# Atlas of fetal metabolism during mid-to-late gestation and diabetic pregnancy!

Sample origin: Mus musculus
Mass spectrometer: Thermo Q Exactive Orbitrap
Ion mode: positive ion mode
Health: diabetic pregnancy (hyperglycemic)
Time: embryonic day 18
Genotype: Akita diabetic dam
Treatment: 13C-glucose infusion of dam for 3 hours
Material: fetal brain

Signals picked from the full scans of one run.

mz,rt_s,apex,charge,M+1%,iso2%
204.136,276,7.4e4,-,-,-
85.028,276,6.7e4,-,-,-
204.163,276,6.3e4,-,-,-
364.136,276,6.1e4,-,-,-
300.120,276,5.2e4,-,-,-
132.078,276,4.7e4,-,-,-
127.123,276,4.4e4,-,-,-
204.139,276,4.0e4,-,-,-
165.086,276,3.6e4,-,-,-
427.181,276,3.5e4,-,-,-
370.115,276,3.4e4,-,-,-
342.311,276,3.3e4,-,-,-
285.111,276,3.3e4,-,-,-
324.128,276,3.1e4,-,-,-
106.086,276,2.3e4,-,-,-
168.077,276,2.2e4,-,-,-
409.068,276,2.0e4,-,-,-
387.085,276,2.0e4,-,-,-
117.139,276,1.9e4,-,-,-
452.321,276,1.7e4,-,-,-
198.087,279,1.1e5,-,-,-
132.081,279,1.1e5,-,-,-
122.069,279,9.2e4,-,-,-
244.089,279,9.1e4,-,-,-
102.067,279,7.8e4,-,-,-
514.311,279,7.1e4,-,-,-
186.112,279,6.7e4,-,-,-
205.121,279,6.6e4,-,-,-
121.037,279,5.0e4,-,-,-
121.057,279,5.0e4,-,-,-
145.049,279,4.8e4,-,-,-
161.092,279,4.6e4,-,-,-
176.066,279,3.9e4,-,-,-
210.079,279,3.8e4,-,-,-
307.093,279,3.1e4,-,-,-
416.205,279,3.0e4,-,-,-
206.161,279,2.8e4,-,-,-
416.260,279,1.9e4,-,-,-
197.981,279,1.9e4,-,-,-
370.233,282,2.3e5,-,-,-
222.107,282,2.1e5,1,16,-
204.153,282,1.9e5,-,-,-
202.118,282,7.6e4,-,-,-
204.110,282,6.2e4,-,-,-
413.140,282,5.5e4,-,-,-
257.053,282,5.4e4,-,-,-
121.086,282,5.3e4,-,-,-
263.196,282,4.9e4,-,-,-
351.212,282,4.9e4,-,-,-
322.160,282,4.0e4,-,-,-
204.098,282,3.5e4,-,-,-
86.105,282,2.3e4,-,-,-
118.104,286,2.3e5,-,-,-
118.051,286,2.1e5,-,-,-
204.200,286,1.7e5,-,-,-
204.131,286,9.6e4,-,-,-
132.110,286,8.5e4,-,-,-
353.201,286,5.8e4,-,-,-
266.124,286,4.7e4,-,-,-
121.107,286,4.6e4,-,-,-
184.060,286,4.4e4,-,-,-
119.103,286,3.6e4,-,-,-
206.208,286,3.1e4,-,-,-
444.269,286,2.9e4,-,-,-
131.053,286,2.4e4,-,-,-
302.207,286,2.3e4,-,-,-
258.056,286,1.9e4,-,-,-
118.093,289,2.1e5,-,-,-
427.107,289,9.2e4,-,-,-
190.082,289,6.2e4,-,-,-
193.154,289,4.5e4,-,-,-
477.172,289,4.4e4,-,-,-
251.159,289,2.7e4,-,-,-
132.057,289,2.7e4,-,-,-
393.167,289,2.2e4,-,-,-
416.027,289,1.8e4,-,-,-
320.181,292,2.0e5,1,15,-
204.156,292,1.3e5,-,-,-
368.148,292,9.0e4,-,-,-
137.029,292,5.2e4,-,-,-
405.158,292,4.2e4,-,-,-
327.166,292,3.3e4,-,-,-
398.166,292,2.9e4,-,-,-
133.079,292,2.5e4,-,-,-
171.138,292,2.3e4,-,-,-
211.069,295,1.9e5,-,-,-
150.052,295,1.7e5,-,-,-
235.165,295,1.5e5,-,-,-
204.093,295,1.4e5,-,-,-
187.107,295,1.1e5,-,-,-
164.092,295,5.1e4,-,-,-
150.044,295,5.0e4,-,-,-
194.022,295,4.9e4,-,-,-
176.139,295,4.7e4,-,-,-
172.040,295,4.7e4,-,-,-
217.064,295,3.7e4,-,-,-
184.064,295,3.7e4,-,-,-
280.138,295,3.4e4,-,-,-
509.159,295,3.2e4,-,-,-
282.100,295,2.2e4,-,-,-
